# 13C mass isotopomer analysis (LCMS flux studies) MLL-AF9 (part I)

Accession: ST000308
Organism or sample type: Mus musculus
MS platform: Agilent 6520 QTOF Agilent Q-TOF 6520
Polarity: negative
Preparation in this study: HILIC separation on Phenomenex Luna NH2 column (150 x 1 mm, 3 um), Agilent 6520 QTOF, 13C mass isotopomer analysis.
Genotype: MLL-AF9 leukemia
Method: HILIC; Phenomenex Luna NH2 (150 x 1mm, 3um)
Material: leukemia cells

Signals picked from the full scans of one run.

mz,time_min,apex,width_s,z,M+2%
630.112,15.43,4.8e3,9,1,-
552.995,15.43,4.6e3,7,1,-
263.007,15.43,2.6e3,5,-,-
720.161,15.43,2.6e3,6,1,-
427.005,15.43,1.7e3,7,-,-
556.962,15.43,1.5e3,9,-,-
707.034,15.45,4.7e3,6,1,23
112.937,15.46,5.4e3,9,-,-
730.057,15.46,5.3e3,8,-,-
338.991,15.46,2.1e3,14,-,-
420.994,15.46,1.7e3,13,-,-
1017.153,15.48,3.6e3,5,1,-
192.990,15.48,2.5e3,15,-,-
1039.136,15.48,2.3e3,6,-,-
291.082,15.48,1.9e3,13,-,-
205.036,15.48,1.5e3,7,-,-
576.025,15.50,3.4e3,6,-,-
228.955,15.50,2.7e3,18,-,-
338.986,15.50,1.9e3,12,-,-
246.968,15.51,5.0e3,21,1,-
1062.161,15.51,4.7e3,8,1,21
1019.250,15.51,4.6e3,7,1,-
753.082,15.51,3.6e3,8,1,19
509.120,15.51,3.3e3,9,2,-
228.959,15.51,2.5e3,12,-,-
444.028,15.51,2.2e3,11,-,-
773.057,15.51,2.0e3,8,1,54
428.055,15.51,1.8e3,11,-,-
406.157,15.51,1.3e3,66,-,-
538.036,15.51,1.3e3,11,-,-
243.063,15.51,1.2e3,9,-,-
927.316,15.51,1.2e3,8,1,-
731.071,15.53,5.2e3,10,1,18
150.979,15.53,3.2e3,14,-,-
476.072,15.53,3.2e3,20,-,-
368.037,15.53,3.1e3,13,-,-
421.985,15.53,2.6e3,13,-,-
651.097,15.53,2.5e3,7,1,-
450.029,15.53,2.2e3,13,-,-
261.071,15.53,1.9e3,8,-,-
419.986,15.55,5.9e3,10,-,-
461.971,15.55,1.9e3,13,-,-
927.327,15.55,1.3e3,10,1,-
115.003,15.58,4.9e3,8,-,-
948.398,15.58,4.5e3,8,1,-
237.022,15.58,2.9e3,5,-,-
218.014,15.58,2.5e3,6,-,-
583.083,15.58,2.3e3,7,-,-
668.790,15.58,1.8e3,8,2,-
423.029,15.60,3.5e3,10,-,-
120.012,15.60,2.7e3,9,-,-
148.992,15.60,2.2e3,7,-,-
601.317,15.60,1.3e3,9,-,-
1104.548,15.61,1.8e3,9,1,-
587.305,15.63,1.4e3,7,-,-
635.240,15.63,1.2e3,5,-,-
442.133,15.65,3.1e3,19,-,-
817.372,15.65,1.9e3,8,-,-
197.806,15.65,1.7e3,20,-,-
195.809,15.65,1.4e3,13,-,-
846.356,15.65,1.3e3,9,1,-
443.130,15.66,3.5e3,16,1,-
845.354,15.66,3.2e3,5,1,19
519.109,15.66,3.2e3,15,1,53
134.864,15.66,2.8e3,21,-,-
816.381,15.66,2.3e3,9,-,-
247.041,15.68,6.3e3,15,1,-
85.029,15.68,3.4e3,8,-,-
272.019,15.68,2.1e3,8,-,-
336.900,15.68,1.9e3,7,-,-
332.915,15.68,1.6e3,18,-,-
276.932,15.68,1.5e3,16,-,-
325.027,15.70,3.5e3,14,-,-
1015.439,15.70,2.7e3,8,1,-
465.159,15.70,1.4e3,19,-,-
810.736,15.71,5.8e3,8,3,-
122.906,15.71,1.9e3,7,-,-
259.920,15.71,1.8e3,57,-,-
271.156,15.71,1.7e3,25,-,-
314.905,15.71,1.7e3,14,-,-
327.028,15.71,1.4e3,17,-,-
717.317,15.71,1.3e3,9,1,-
318.076,15.71,1.2e3,11,-,-
330.918,15.73,3.5e3,16,-,-
626.050,15.73,3.4e3,8,1,-
210.931,15.73,3.2e3,21,-,-
286.911,15.73,2.9e3,18,-,-
260.918,15.73,1.8e3,15,-,-
608.050,15.73,1.5e3,7,-,-
821.379,15.73,1.5e3,10,-,-
607.802,15.73,1.4e3,6,2,-
475.187,15.73,1.2e3,5,-,-
132.867,15.75,2.2e3,44,-,-
670.224,15.75,1.6e3,19,-,-
470.256,15.75,1.4e3,13,-,-
274.056,15.75,1.3e3,12,-,-
312.906,15.76,3.3e3,15,1,-
328.055,15.76,1.7e3,27,-,-
345.089,15.76,1.6e3,19,-,-
338.046,15.76,1.2e3,9,-,-
336.896,15.78,2.5e3,15,1,-
775.858,15.78,1.3e3,12,2,-
214.913,15.78,1.2e3,16,-,-
272.089,15.80,4.7e3,12,1,-
578.235,15.80,3.5e3,9,2,-
257.924,15.80,2.8e3,41,-,-
1157.482,15.80,2.5e3,9,1,28
617.238,15.80,2.4e3,46,-,-
655.107,15.80,2.2e3,9,-,-
304.060,15.80,2.2e3,11,-,-
775.359,15.80,1.8e3,9,2,-
554.123,15.80,1.7e3,9,-,-
233.924,15.80,1.5e3,18,-,-
195.032,15.80,1.4e3,28,-,-
444.139,15.80,1.3e3,7,-,-
143.046,15.80,1.2e3,7,-,-
136.861,15.80,1.2e3,5,-,-
671.083,15.80,1.2e3,9,-,-
649.100,15.81,4.2e3,9,1,24
136.935,15.81,3.0e3,19,-,-
560.257,15.81,2.1e3,8,1,-
487.273,15.81,2.1e3,8,-,-
635.250,15.81,1.9e3,13,-,-
501.261,15.81,1.6e3,19,-,-
162.838,15.81,1.5e3,21,-,-
178.841,15.81,1.4e3,51,-,-
195.810,15.83,1.5e3,9,-,-
160.841,15.83,1.4e3,22,-,-
431.177,15.83,1.3e3,7,-,-
421.102,15.85,1.8e3,10,-,-
178.838,15.85,1.4e3,12,-,-
259.022,15.85,1.3e3,9,-,-
456.164,15.85,1.2e3,6,-,-
246.966,15.86,4.3e3,6,-,-
291.081,15.86,3.3e3,8,-,-
476.072,15.86,2.3e3,5,-,-
338.988,15.86,1.7e3,4,-,-
229.009,15.86,1.5e3,14,-,-
402.921,15.86,1.5e3,5,-,-
384.912,15.86,1.3e3,5,-,-
228.955,15.88,1.8e3,11,-,-
426.025,15.88,1.4e3,5,-,-
216.999,15.88,1.3e3,6,-,-
263.004,15.90,4.3e3,36,1,-
326.935,15.90,3.5e3,14,-,-
308.923,15.90,2.0e3,17,-,-
559.066,15.91,3.6e3,41,1,-
386.900,15.91,3.4e3,7,-,-
283.261,15.91,1.8e3,12,-,-
138.924,15.91,1.3e3,20,-,-
235.912,15.95,3.0e3,21,-,-
678.235,15.95,3.0e3,30,1,-
444.031,15.95,2.5e3,20,-,-
408.878,15.95,1.5e3,15,-,-
276.879,15.95,1.4e3,9,-,-
446.008,15.95,1.3e3,17,-,-
295.879,15.95,1.3e3,21,-,-
470.832,15.95,1.2e3,12,-,-
390.867,15.96,3.6e3,17,-,-
514.781,15.96,3.3e3,14,-,-
352.857,15.96,2.5e3,19,-,-
452.821,15.96,2.0e3,13,1,-
354.849,15.96,1.7e3,18,-,-
253.921,15.96,1.5e3,9,-,-
776.212,15.98,2.2e3,21,-,-
512.795,15.98,2.2e3,15,-,-
298.867,15.98,2.1e3,15,-,-
412.879,15.98,2.0e3,18,-,-
572.758,15.98,1.7e3,14,-,-
496.779,15.98,1.6e3,14,-,-
428.856,15.98,1.3e3,18,-,-
358.833,15.98,1.3e3,11,-,-
195.905,15.98,1.2e3,9,-,-
196.897,16.00,3.8e3,9,-,-
272.882,16.00,1.5e3,17,-,-
132.898,16.00,1.3e3,11,-,-
178.884,16.01,6.3e3,9,1,-
274.873,16.01,3.5e3,11,-,-
352.853,16.01,2.8e3,8,-,-
135.894,16.01,2.5e3,11,-,-
338.887,16.01,2.1e3,19,-,-
313.891,16.01,2.1e3,16,-,-
435.812,16.01,1.8e3,15,-,-
218.892,16.01,1.3e3,13,-,-
516.776,16.01,1.2e3,12,-,-
330.891,16.03,5.3e3,11,-,-
316.877,16.03,3.8e3,13,-,-
414.844,16.03,3.2e3,13,-,-
315.880,16.03,2.9e3,16,-,-
78.959,16.03,2.7e3,31,-,-
136.930,16.03,2.6e3,16,-,-
574.751,16.03,1.6e3,15,1,-
432.824,16.03,1.2e3,13,-,-
436.810,16.05,5.4e3,15,-,-
392.857,16.05,4.1e3,16,-,-
454.819,16.05,3.6e3,16,1,-
158.925,16.05,2.6e3,18,-,-
714.212,16.05,2.0e3,33,-,-
494.781,16.05,1.9e3,16,-,-
278.859,16.05,1.6e3,14,-,-
